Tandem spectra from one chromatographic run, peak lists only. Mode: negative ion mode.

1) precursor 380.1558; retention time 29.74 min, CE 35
362.1759 (100)
308.2522 (67)
290.2029 (16)
263.1122 (3)
218.2645 (4)
200.1104 (3)
146.0703 (45)

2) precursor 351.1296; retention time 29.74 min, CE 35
333.2192 (19)
307.1512 (2)
305.1921 (3)
303.1877 (11)
291.1992 (40)
261.0978 (19)
231.1622 (12)
189.0048 (100)
178.9450 (7)
171.0058 (21)
161.0482 (6)
143.0295 (2)
129.0467 (3)
126.9949 (10)
112.8736 (2)
100.9376 (3)

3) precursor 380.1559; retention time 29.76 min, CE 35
362.2062 (100)
308.1293 (67)
290.2234 (15)
263.1512 (3)
218.2324 (5)
200.1839 (3)
146.0640 (60)

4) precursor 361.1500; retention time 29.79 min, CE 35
346.1516 (4)
343.2047 (100)
316.9807 (3)
314.7875 (29)
271.1591 (6)
253.1857 (20)
232.2320 (3)
207.1025 (3)
199.1376 (14)
181.1425 (10)
178.9530 (8)
169.0719 (11)
161.0043 (19)
158.8786 (3)
155.0536 (2)
153.1246 (14)
151.0876 (2)
143.1050 (3)
128.8997 (2)
119.1536 (3)
112.9095 (4)

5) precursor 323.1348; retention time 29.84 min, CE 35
308.1476 (7)
307.1788 (2)
305.2996 (42)
303.9410 (4)
281.2512 (12)
279.1651 (8)
278.3185 (3)
277.2089 (10)
274.9149 (4)
263.0368 (9)
234.9852 (8)
203.1913 (3)
178.9758 (42)
161.0112 (92)
154.1383 (6)
148.9524 (10)
143.0051 (100)
131.0197 (20)
125.1399 (16)
119.0332 (65)
112.9704 (56)
100.9771 (28)

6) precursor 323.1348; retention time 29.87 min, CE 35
308.2850 (5)
305.0624 (24)
295.0951 (6)
286.1207 (2)
279.1889 (12)
277.1017 (12)
263.0163 (10)
261.1406 (4)
236.2337 (2)
231.2901 (3)
217.1155 (2)
203.1760 (4)
179.0099 (41)
161.0688 (87)
149.0339 (8)
143.0051 (100)
130.9414 (10)
125.0603 (4)
123.9371 (2)
118.9844 (35)
116.9038 (2)
112.9870 (40)

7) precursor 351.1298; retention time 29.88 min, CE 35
333.2586 (7)
307.1009 (5)
305.1658 (7)
303.2595 (7)
291.1728 (64)
261.1379 (26)
231.2490 (7)
226.7594 (3)
189.0078 (100)
178.9311 (16)
175.1112 (2)
170.9886 (24)
129.1683 (5)
127.0314 (12)
119.0561 (3)

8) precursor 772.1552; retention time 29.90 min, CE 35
754.1951 (100)
753.3044 (17)
738.2270 (21)
736.1550 (58)
720.0827 (15)
718.1570 (24)
704.3166 (10)
702.4818 (9)
692.2421 (6)
686.2607 (10)
684.2090 (4)
643.2264 (31)
642.5511 (8)
625.1667 (5)
609.1885 (7)
607.2100 (17)
589.1527 (6)
575.1423 (5)
573.1395 (4)
540.1894 (4)
521.9600 (4)
409.0686 (7)

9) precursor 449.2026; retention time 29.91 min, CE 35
431.1692 (70)
429.3297 (4)
419.3623 (6)
413.3983 (5)
404.7160 (24)
403.0590 (17)
387.2388 (17)
377.0638 (11)
367.3981 (4)
361.1960 (61)
359.0289 (12)
334.1683 (9)
317.0631 (80)
293.0279 (5)
287.2912 (8)
269.1624 (17)
225.1409 (9)
181.0347 (4)
180.1242 (7)
179.0005 (100)
160.9863 (15)
141.9838 (7)

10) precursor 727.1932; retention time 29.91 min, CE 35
709.1030 (100)
667.1926 (55)
623.2565 (12)
521.1464 (4)
433.2499 (9)
427.2443 (22)
405.0582 (4)
387.0789 (7)
321.1408 (3)
303.1712 (2)

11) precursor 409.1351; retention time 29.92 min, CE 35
392.2152 (65)
391.1609 (100)
374.0578 (10)
373.2396 (12)
366.1891 (11)
364.1537 (7)
363.3483 (6)
362.3784 (39)
361.3051 (53)
350.1586 (22)
349.1868 (63)
348.2413 (22)
347.2653 (30)
329.1212 (5)
291.2687 (8)
234.1205 (26)
233.0858 (74)
176.0739 (6)
175.0502 (49)
160.9743 (27)
156.9783 (19)
129.0902 (7)

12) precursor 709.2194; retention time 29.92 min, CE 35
691.0334 (40)
676.9857 (12)
665.2842 (41)
664.0098 (34)
662.7061 (10)
627.2444 (75)
623.1999 (12)
589.2219 (11)
587.0665 (26)
547.1268 (12)
544.0686 (100)
542.2911 (18)
533.2313 (20)
522.0121 (26)
443.3485 (27)
426.2158 (20)
415.1566 (20)
409.3733 (43)
309.3634 (10)
299.2941 (22)
271.9658 (10)
253.8488 (12)

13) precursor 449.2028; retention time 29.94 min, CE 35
432.2637 (10)
431.1630 (46)
405.0591 (58)
403.2697 (58)
374.2895 (21)
361.1120 (98)
358.9756 (9)
358.2018 (5)
351.1173 (17)
344.2364 (9)
332.8853 (5)
331.1068 (5)
317.3312 (26)
303.1408 (13)
243.1271 (5)
242.0660 (9)
240.7928 (6)
209.9965 (6)
178.9664 (100)
161.0175 (14)
155.1777 (8)
142.9595 (51)

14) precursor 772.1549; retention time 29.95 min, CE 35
754.2682 (100)
753.5995 (40)
738.2075 (23)
737.1171 (5)
736.1354 (65)
720.1248 (18)
718.1559 (34)
704.2103 (11)
702.1415 (10)
700.1296 (8)
692.2855 (7)
686.1516 (9)
684.4035 (7)
643.2206 (52)
642.0638 (7)
609.0505 (6)
607.2576 (14)
589.1871 (5)
575.3124 (6)
574.1288 (6)
520.0043 (5)
409.2431 (12)

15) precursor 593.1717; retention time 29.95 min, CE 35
575.1353 (15)
557.1532 (4)
549.5588 (7)
548.9396 (5)
547.2656 (19)
546.5755 (5)
533.3894 (5)
529.8425 (3)
525.5670 (5)
474.8875 (10)
471.9983 (4)
461.1433 (5)
455.2319 (8)
449.1379 (4)
431.1088 (31)
429.3519 (5)
428.0542 (28)
413.2150 (100)
385.1804 (3)
329.3596 (4)
299.1780 (9)
292.8502 (4)

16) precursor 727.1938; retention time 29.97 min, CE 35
709.1332 (100)
683.0186 (3)
667.1118 (28)
623.2125 (14)
521.1482 (3)
433.2289 (7)
427.2450 (24)
387.1456 (9)
321.0448 (6)
303.0690 (4)

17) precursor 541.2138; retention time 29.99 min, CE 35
523.1638 (12)
497.3483 (2)
495.2172 (100)
481.3078 (3)
379.2130 (5)
376.2820 (6)

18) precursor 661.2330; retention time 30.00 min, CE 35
642.3392 (3)
600.5883 (2)
529.3649 (2)
523.1710 (3)
509.1242 (4)
498.8269 (7)
496.2681 (10)
495.2415 (15)
486.4666 (3)
413.3292 (4)
361.2190 (100)
343.1268 (13)
323.2359 (2)
299.1088 (38)
253.0488 (3)

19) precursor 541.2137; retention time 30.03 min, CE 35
524.2878 (4)
523.2363 (11)
505.4504 (4)
497.0817 (3)
495.3161 (100)
481.1428 (2)
456.6534 (3)
451.3900 (3)
379.1745 (8)
376.1097 (4)
361.1135 (2)
174.9464 (2)

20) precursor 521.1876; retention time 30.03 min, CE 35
503.2569 (100)
502.5089 (15)
491.3918 (14)
485.1922 (22)
461.2698 (40)
443.4097 (5)
441.2256 (6)
403.2012 (5)
358.0446 (3)
355.4257 (6)
336.9667 (12)
335.1348 (9)
299.1578 (5)
275.2459 (5)
259.0933 (6)
235.1314 (19)
214.7895 (5)
193.1605 (35)
178.9166 (3)
174.8511 (14)
173.1590 (16)
157.0544 (10)

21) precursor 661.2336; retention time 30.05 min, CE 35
643.3408 (7)
642.3546 (3)
629.3260 (3)
625.2524 (5)
616.3571 (3)
615.0777 (2)
575.2320 (3)
571.3594 (3)
516.8898 (3)
496.1229 (5)
495.2919 (22)
380.4617 (3)
361.0502 (100)
343.2956 (20)
323.1724 (14)
301.1746 (2)
300.0276 (5)
299.0115 (32)
235.0565 (3)

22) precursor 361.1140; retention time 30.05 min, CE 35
347.2088 (13)
344.9747 (2)
344.3145 (100)
317.2674 (2)
302.0107 (2)
279.2837 (2)
261.7187 (2)
255.8942 (2)
254.2038 (6)
241.2480 (2)
224.2318 (4)
218.2393 (3)
211.2058 (4)
207.1762 (2)
201.9180 (5)
200.1579 (34)
186.0215 (2)
182.1775 (12)
162.0182 (6)
160.9009 (4)
135.9671 (3)

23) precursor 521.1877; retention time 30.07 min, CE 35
503.1763 (100)
491.1441 (6)
485.3553 (15)
477.3040 (4)
476.3301 (4)
475.1471 (7)
461.3210 (53)
435.1056 (3)
433.2216 (8)
403.2278 (10)
359.2214 (12)
337.1006 (9)
335.2427 (11)
277.1592 (4)
235.1011 (20)
193.1643 (32)
190.9845 (4)
183.1176 (3)
178.9462 (5)
174.9703 (24)
173.2009 (21)
156.8700 (11)

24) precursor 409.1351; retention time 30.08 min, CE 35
391.1648 (69)
381.4017 (2)
365.2374 (6)
363.2036 (57)
361.2245 (100)
349.1320 (26)
347.2895 (17)
335.0779 (9)
333.2048 (3)
321.1427 (8)
308.9883 (4)
291.3204 (3)
247.2721 (3)
241.0735 (16)
233.0436 (25)
178.9391 (2)
175.0633 (12)
161.1388 (6)
157.1452 (5)

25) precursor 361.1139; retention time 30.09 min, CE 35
344.1958 (100)
317.8509 (3)
315.9670 (15)
314.2568 (2)
313.2728 (4)
200.1649 (26)
186.9504 (4)
181.8123 (3)
177.0383 (3)
169.8655 (2)
161.0611 (5)
154.0481 (6)
153.0787 (7)
146.1470 (2)

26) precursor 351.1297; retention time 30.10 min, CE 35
221.0287 (100)
189.0914 (3)
181.0819 (2)
171.0464 (2)
161.0125 (7)
127.0369 (2)

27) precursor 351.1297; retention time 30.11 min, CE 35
335.1071 (4)
293.0852 (2)
232.9889 (3)
221.1180 (100)
189.0974 (5)
161.0454 (7)
113.0192 (2)

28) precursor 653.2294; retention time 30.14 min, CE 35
634.7039 (5)
491.3424 (3)
353.2057 (100)
299.1089 (7)
221.1554 (3)

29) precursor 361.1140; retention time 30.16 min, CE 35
346.1239 (29)
343.1265 (70)
317.3019 (16)
316.6813 (4)
315.7242 (5)
314.8430 (100)
301.1284 (31)
299.1715 (16)
270.9417 (10)
269.1759 (4)
253.2507 (14)
249.1275 (5)
207.1661 (12)
199.0060 (23)
183.1588 (3)
180.9337 (20)
180.0364 (6)
163.0229 (6)
160.7988 (29)
155.1003 (8)
153.0938 (54)
110.9540 (3)

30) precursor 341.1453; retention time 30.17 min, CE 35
323.1154 (11)
295.1596 (100)
221.0405 (4)
219.1198 (3)
178.9690 (70)
160.9235 (3)
134.9520 (84)
119.0065 (3)
107.1386 (4)

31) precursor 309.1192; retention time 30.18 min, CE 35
291.2047 (6)
263.1300 (8)
189.0705 (6)
161.0352 (3)
146.9892 (100)
143.0543 (2)
128.0353 (4)
119.0246 (4)
113.0446 (6)
100.9757 (8)

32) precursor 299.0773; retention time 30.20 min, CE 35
283.9954 (37)
280.9998 (5)
255.1467 (8)
237.2267 (5)
184.1084 (20)
137.0282 (100)
132.0645 (2)
92.9987 (5)

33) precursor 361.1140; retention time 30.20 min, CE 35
343.2528 (36)
331.0816 (11)
317.1577 (33)
316.0067 (10)
314.9915 (100)
301.2175 (7)
293.1898 (10)
265.0273 (4)
259.2376 (3)
245.1334 (12)
244.1561 (10)
236.9602 (6)
206.9548 (24)
199.1083 (48)
183.1340 (5)
181.0226 (17)
167.1682 (6)
161.0081 (16)
159.0461 (6)
153.1848 (13)
143.0386 (9)

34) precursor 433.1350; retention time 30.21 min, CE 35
301.0747 (100)
223.1290 (5)
181.1488 (2)
160.9459 (29)
139.0309 (13)
124.0226 (3)

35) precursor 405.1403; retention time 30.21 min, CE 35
387.3935 (3)
359.1192 (100)
345.1560 (8)
243.2173 (27)
225.0346 (6)
221.0349 (5)
183.0663 (6)
178.9321 (7)
151.0063 (2)

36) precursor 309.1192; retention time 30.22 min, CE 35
291.0882 (3)
263.1729 (4)
189.0381 (5)
178.9249 (3)
146.9871 (100)
142.9631 (5)
129.0950 (3)
128.1007 (2)
118.9991 (4)
112.8958 (7)
101.0283 (8)

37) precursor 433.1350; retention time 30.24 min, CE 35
387.0566 (2)
301.1736 (100)
223.0396 (3)
193.0959 (2)
181.1058 (3)
161.0596 (26)
139.0377 (13)
124.0524 (3)

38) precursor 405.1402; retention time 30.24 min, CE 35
387.2406 (3)
361.3300 (3)
359.0895 (100)
345.3209 (11)
344.7168 (4)
243.1429 (27)
225.0970 (6)
221.0331 (6)
195.1408 (2)
182.9801 (17)
179.0809 (8)
168.1178 (6)
161.0662 (4)
151.0164 (4)

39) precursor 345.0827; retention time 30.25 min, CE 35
327.3192 (3)
313.9745 (3)
302.0073 (2)
300.2339 (3)
299.0728 (100)
183.1169 (4)

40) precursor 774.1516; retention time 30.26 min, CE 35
756.1398 (100)
755.1683 (15)
738.2001 (62)
737.4485 (9)
720.3608 (31)
719.7028 (10)
704.3304 (12)
702.0450 (5)
694.3057 (9)
686.2260 (8)
676.2352 (6)
663.0759 (3)
660.2603 (3)
645.1747 (25)
642.6806 (4)
609.2993 (15)
591.1533 (4)
575.1403 (6)
540.2652 (4)
522.2343 (5)
431.1418 (3)
411.0256 (4)

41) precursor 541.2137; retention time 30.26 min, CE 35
525.5350 (3)
524.3838 (7)
523.6859 (3)
506.0220 (3)
504.9363 (2)
499.4084 (5)
498.2094 (10)
496.2725 (100)
495.3210 (17)
480.2482 (2)
398.2002 (2)
378.9553 (6)
361.1947 (3)
306.3726 (2)
193.0815 (2)

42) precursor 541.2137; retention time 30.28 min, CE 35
525.2524 (2)
524.2542 (8)
496.2753 (100)
495.1710 (10)
386.3077 (4)
379.3445 (9)
215.9906 (3)

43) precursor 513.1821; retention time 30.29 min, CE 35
495.3054 (4)
467.2746 (4)
440.3945 (3)
395.2488 (2)
351.1138 (100)
341.1229 (10)
291.1099 (28)
261.0965 (7)
231.0146 (3)
189.0903 (26)
171.0613 (3)

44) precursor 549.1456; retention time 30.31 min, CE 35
531.1821 (11)
530.5004 (5)
517.1323 (24)
505.3325 (3)
503.1243 (7)
489.3532 (2)
459.1877 (2)
458.3011 (3)
433.2036 (5)
393.9963 (2)
359.1889 (3)
355.0914 (36)
341.1945 (57)
337.2094 (100)
235.0510 (10)
193.0268 (62)

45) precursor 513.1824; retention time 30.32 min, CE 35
495.2509 (2)
440.2119 (3)
351.1727 (100)
341.2419 (6)
291.1064 (29)
261.0667 (6)
231.0334 (3)
189.1435 (25)

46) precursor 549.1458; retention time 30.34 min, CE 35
531.1510 (8)
530.1938 (6)
517.1924 (21)
512.9869 (2)
505.1650 (7)
503.2674 (2)
459.2090 (3)
458.4122 (3)
433.3210 (6)
430.9185 (3)
359.2981 (6)
358.6880 (4)
355.0259 (38)
351.2071 (3)
341.2139 (88)
337.1802 (100)
304.2677 (3)
235.1336 (11)
193.1196 (83)
179.0663 (3)
174.9997 (5)

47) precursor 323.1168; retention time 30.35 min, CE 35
307.1177 (100)
305.1712 (69)
289.2089 (3)
219.0555 (5)
203.1962 (3)
200.9874 (8)
182.9482 (19)
172.9666 (32)
171.0017 (45)
160.9889 (11)
159.0620 (10)
157.0049 (3)
155.0425 (10)
147.0375 (17)
145.0489 (10)
143.0100 (16)
141.0292 (4)
127.0872 (5)
125.0291 (14)
117.0839 (3)
112.9874 (4)
97.1031 (3)

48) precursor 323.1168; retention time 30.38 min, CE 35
307.1665 (100)
305.2247 (90)
277.0729 (5)
219.0570 (6)
201.0239 (7)
188.9892 (5)
183.0189 (24)
172.9420 (38)
171.0883 (64)
161.1003 (17)
159.0722 (14)
157.1035 (5)
154.9216 (15)
147.0352 (20)
145.0141 (16)
143.0089 (16)
141.0599 (8)
126.9874 (6)
125.0134 (15)
117.0056 (5)
113.0311 (5)
97.0978 (7)

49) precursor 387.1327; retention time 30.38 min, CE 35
378.4002 (16)
369.3277 (36)
368.6802 (45)
360.1066 (8)
354.8365 (8)
351.7753 (19)
343.1973 (10)
340.9943 (52)
337.1178 (13)
322.9873 (32)
295.6892 (7)
293.1899 (21)
274.9326 (8)
255.0637 (30)
207.0398 (10)
200.8855 (7)
191.0297 (53)
178.9486 (14)
149.0604 (100)
143.0644 (11)
131.0453 (28)
125.0482 (15)

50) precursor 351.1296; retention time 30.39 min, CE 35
337.1376 (5)
334.1442 (11)
308.0709 (5)
304.1150 (5)
292.1136 (99)
291.2415 (18)
272.3029 (5)
262.0271 (93)
261.2409 (30)
257.9372 (4)
232.0844 (12)
231.0086 (5)
207.0591 (5)
190.2192 (100)
189.2325 (100)
178.9640 (7)
172.0883 (75)
171.2117 (55)
131.8962 (4)
127.9345 (13)
126.9010 (9)
113.1314 (9)

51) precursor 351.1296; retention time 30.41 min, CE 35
333.1618 (3)
321.0717 (3)
291.1127 (96)
261.0338 (32)
231.1188 (10)
189.0306 (100)
171.1237 (24)
129.0748 (2)
127.0037 (9)

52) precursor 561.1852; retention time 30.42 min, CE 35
543.1783 (100)
525.1747 (18)
517.2219 (3)
507.2004 (8)
481.1916 (2)
463.2740 (4)
441.0870 (2)
367.2744 (8)
351.2050 (3)
349.1945 (2)

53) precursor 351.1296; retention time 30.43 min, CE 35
342.8014 (4)
334.0124 (5)
316.2812 (3)
308.2028 (7)
306.3626 (5)
292.2205 (87)
291.1724 (17)
262.0351 (31)
237.0960 (3)
232.1706 (19)
231.1361 (3)
213.2249 (5)
190.1238 (100)
189.1053 (72)
172.0289 (40)
171.0444 (34)
127.9996 (9)
127.0186 (3)
120.0563 (3)
119.1452 (5)

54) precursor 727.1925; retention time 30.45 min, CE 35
709.2006 (100)
623.2030 (14)
580.9626 (2)
563.1653 (2)
405.1791 (4)
387.1287 (7)
345.1428 (2)
321.0702 (4)
303.2136 (5)

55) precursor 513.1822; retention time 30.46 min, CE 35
496.2794 (3)
352.1080 (100)
351.1143 (50)
342.2755 (3)
341.2164 (3)
292.1193 (26)
291.0832 (15)
262.1248 (5)
261.0331 (5)
232.1411 (2)
231.1921 (2)
190.0535 (14)
189.0649 (19)

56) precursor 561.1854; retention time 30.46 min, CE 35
543.1358 (100)
525.1760 (13)
507.1544 (7)
463.1279 (4)
367.2543 (9)
351.2471 (3)

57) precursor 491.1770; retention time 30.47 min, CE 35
473.0588 (30)
471.9616 (19)
455.2433 (94)
447.0786 (39)
431.0764 (26)
429.2460 (89)
385.1093 (15)
375.3682 (11)
374.3836 (13)
329.2289 (32)
311.0111 (27)
272.1287 (15)
263.1477 (23)
250.9620 (26)
233.0577 (14)
220.7902 (29)
213.0249 (51)
205.1627 (79)
191.0005 (53)
178.9694 (24)
164.9863 (16)
148.9590 (100)

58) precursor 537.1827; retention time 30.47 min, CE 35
527.3238 (6)
519.0464 (100)
494.3736 (7)
493.2884 (18)
491.2587 (51)
483.0748 (6)
476.9137 (18)
475.4163 (14)
469.0283 (13)
451.1695 (22)
441.0516 (9)
423.2099 (11)
411.4081 (16)
407.1627 (7)
405.2050 (16)
375.1426 (33)
372.9943 (9)
357.1712 (8)
353.3420 (9)
349.9509 (7)
339.3289 (18)
315.2675 (12)

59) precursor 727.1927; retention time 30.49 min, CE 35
709.1382 (100)
685.2542 (2)
667.1520 (4)
623.0889 (12)
405.0451 (5)
386.9741 (7)
321.1198 (6)
303.0920 (3)

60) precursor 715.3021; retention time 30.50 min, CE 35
697.1634 (100)
679.2486 (33)
671.1121 (24)
669.2944 (9)
663.2398 (14)
637.0529 (18)
635.3312 (7)
628.2961 (11)
627.6349 (9)
616.9760 (9)
591.0933 (6)
586.2570 (8)
557.1143 (13)
518.3303 (6)
505.5549 (8)
491.2732 (6)
481.2051 (9)
465.2403 (9)
405.0008 (7)
373.2800 (9)
367.1698 (10)
351.2392 (14)

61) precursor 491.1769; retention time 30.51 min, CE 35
472.9788 (59)
455.3492 (42)
447.0522 (25)
437.2606 (10)
429.3473 (52)
416.9449 (9)
402.3266 (8)
374.7738 (12)
359.3121 (21)
329.2232 (25)
311.0512 (36)
300.1717 (7)
272.0609 (8)
254.1235 (13)
220.9097 (12)
212.9714 (40)
204.9969 (45)
191.0699 (33)
179.1529 (9)
165.0701 (16)
164.1598 (10)
149.0086 (100)

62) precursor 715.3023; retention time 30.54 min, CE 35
697.4927 (13)
696.8882 (100)
683.9169 (23)
681.0807 (14)
679.1567 (29)
671.2407 (25)
669.3861 (26)
661.1274 (20)
658.4227 (15)
637.1516 (15)
635.0931 (34)
627.9328 (18)
619.3381 (12)
611.8823 (10)
558.2917 (12)
539.2603 (11)
537.3859 (14)
473.9235 (11)
438.2757 (10)
419.3326 (22)
350.9564 (36)
315.3737 (10)

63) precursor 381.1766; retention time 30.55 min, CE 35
363.2220 (79)
353.0585 (6)
347.2980 (5)
345.3091 (17)
335.1143 (100)
321.1483 (7)
301.1559 (4)
291.2004 (4)
261.1732 (8)
252.1478 (4)
249.0682 (32)
243.0820 (4)
241.1372 (5)
233.1133 (4)
219.2076 (7)
200.9391 (5)
193.0727 (5)
189.1439 (3)
175.0568 (3)
130.9365 (3)
116.9064 (8)
113.0044 (4)

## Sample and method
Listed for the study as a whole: Petroselinum crispum, blank sample
Acquired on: LTQ-FT (Thermo Fisher Scientific)
Run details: tissue: shoot; treatment: greenhouse grown, 34S labeled; organism: Petroselinum crispum; cultivar: Paramount
Project: LC-MS analysis of parsley
